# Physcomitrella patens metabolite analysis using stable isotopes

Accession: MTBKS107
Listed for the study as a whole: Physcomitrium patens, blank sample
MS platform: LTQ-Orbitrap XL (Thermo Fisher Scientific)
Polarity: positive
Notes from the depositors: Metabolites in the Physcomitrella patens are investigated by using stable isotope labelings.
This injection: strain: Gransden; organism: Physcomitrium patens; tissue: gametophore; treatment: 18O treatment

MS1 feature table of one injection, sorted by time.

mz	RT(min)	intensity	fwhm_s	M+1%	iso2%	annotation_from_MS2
502.293	39.94	2.8e5	13	26	4
284.331	40.30	3.5e5	13	20	1
544.340	40.34	3.7e5	16	31	5
520.340	40.38	6.2e5	16	28	4
343.266	40.47	2.1e5	158	17	2
102.091	40.60	2.3e5	44	-	-	C5H12NO+
415.211	40.72	4.3e6	13	26	4
432.238	40.72	3.8e6	13	27	3
846.442	40.72	1.3e6	13	55	16
516.296	40.72	2.2e5	13	34	6
502.280	40.72	2.1e5	13	31	3
299.149	40.72	1.6e5	13	18	-
446.254	40.75	1.8e6	21	27	3
460.269	40.75	1.8e6	21	28	3
358.368	40.86	2.8e5	12	24	-
544.340	40.90	4.3e5	13	29	4
271.242	40.95	2.1e5	13	22	-
102.091	41.04	2.0e5	38	-	-	C5H12NO+
374.363	41.12	2.0e5	13	24	-
932.631	41.57	1.6e5	272	-	-
454.293	41.89	4.7e5	13	23	3
102.091	42.12	2.0e5	40	-	-	C5H12NO+
223.064	42.16	2.9e5	21	4	9
297.082	42.16	2.5e5	19	21	12
341.251	42.39	1.7e5	397	22	-
102.091	43.16	1.7e5	64	-	-	C5H12NO+
621.271	43.20	3.5e5	80	38	57
496.340	43.69	1.1e6	18	27	4
102.091	43.90	1.6e5	21	-	-
846.609	44.22	1.7e5	232	51	-
102.091	44.27	1.7e5	16	-	-
613.483	44.58	2.1e5	55	42	9
954.615	44.63	2.9e5	58	55	-
650.439	44.68	3.1e5	36	33	8
389.112	46.66	1.7e5	19	22	14
327.272	46.75	1.9e5	666	21	-
338.342	47.11	7.3e5	59	23	-
1004.632	47.33	1.8e5	40	55	26
770.579	47.56	3.0e5	107	-	-
826.517	47.84	2.0e5	17	40	14
298.274	48.07	2.4e5	14	18	-
818.579	48.40	4.0e5	62	53	16
724.464	48.49	2.3e5	14	42	12
689.427	48.49	1.7e5	14	42	11
623.287	48.54	2.0e5	34	40	60
764.532	49.33	1.3e6	33	50	17
585.452	49.33	5.5e5	30	42	8
747.505	49.33	2.0e5	27	44	11
980.632	49.61	4.7e5	36	60	23
639.499	49.65	1.6e5	33	47	11
520.270	49.89	1.6e5	17	29	4
589.483	49.93	2.6e5	53	39	-
768.563	49.98	9.6e5	53	47	14
429.373	49.98	2.4e5	59	32	-
750.480	50.12	4.6e5	14	44	13
715.442	50.12	2.4e5	25	44	14
553.389	50.12	1.7e5	28	34	6
796.594	50.35	5.0e5	37	51	12
726.480	50.44	2.3e5	14	44	13
748.464	50.64	5.7e5	17	47	14
731.437	50.64	2.8e5	23	46	13
930.616	50.73	4.5e5	32	54	20
724.464	51.11	3.6e5	17	43	12
707.438	51.11	1.8e5	11	42	10
770.579	51.48	4.3e5	47	47	11
681.484	51.48	2.7e5	67	22	-
663.454	51.48	2.2e5	76	41	9
680.481	51.71	5.8e5	70	-	-
694.497	51.71	4.3e5	53	47	10
708.512	51.71	2.2e5	42	46	10
794.579	51.81	2.1e5	31	49	8
956.632	51.99	4.1e5	25	56	18
702.218	52.40	1.9e5	22	53	31
846.604	52.40	1.7e5	37	23	5
607.295	52.51	3.8e6	28	46	-
844.598	52.51	8.6e5	37	55	-
610.302	52.51	8.5e5	28	19	2
1215.589	52.51	1.8e5	21	66	48
1269.746	52.51	1.8e5	31	83	-
1006.649	52.83	2.3e5	23	58	22
773.598	53.25	1.6e5	44	-	-
772.595	53.49	3.5e5	44	-	-
518.341	53.49	1.7e5	47	28	5
766.552	54.19	6.2e5	30	46	16
607.297	54.19	3.9e5	24	37	-
982.661	54.48	3.3e5	24	59	22
926.598	54.69	2.5e5	19	54	19
934.661	54.84	2.9e5	46	54	22
820.606	55.30	4.3e5	33	54	19
842.589	55.65	1.9e5	21	51	15
936.672	56.21	2.0e5	30	52	16
796.603	56.46	3.0e5	39	50	12
167.015	56.86	2.3e6	7	-	-
184.988	56.86	1.0e6	7	3	37
112.020	56.86	5.6e5	7	-	-
226.158	56.86	2.2e5	7	-	-
141.985	56.86	1.8e5	7	-	-
182.988	56.89	2.4e5	9	-	-
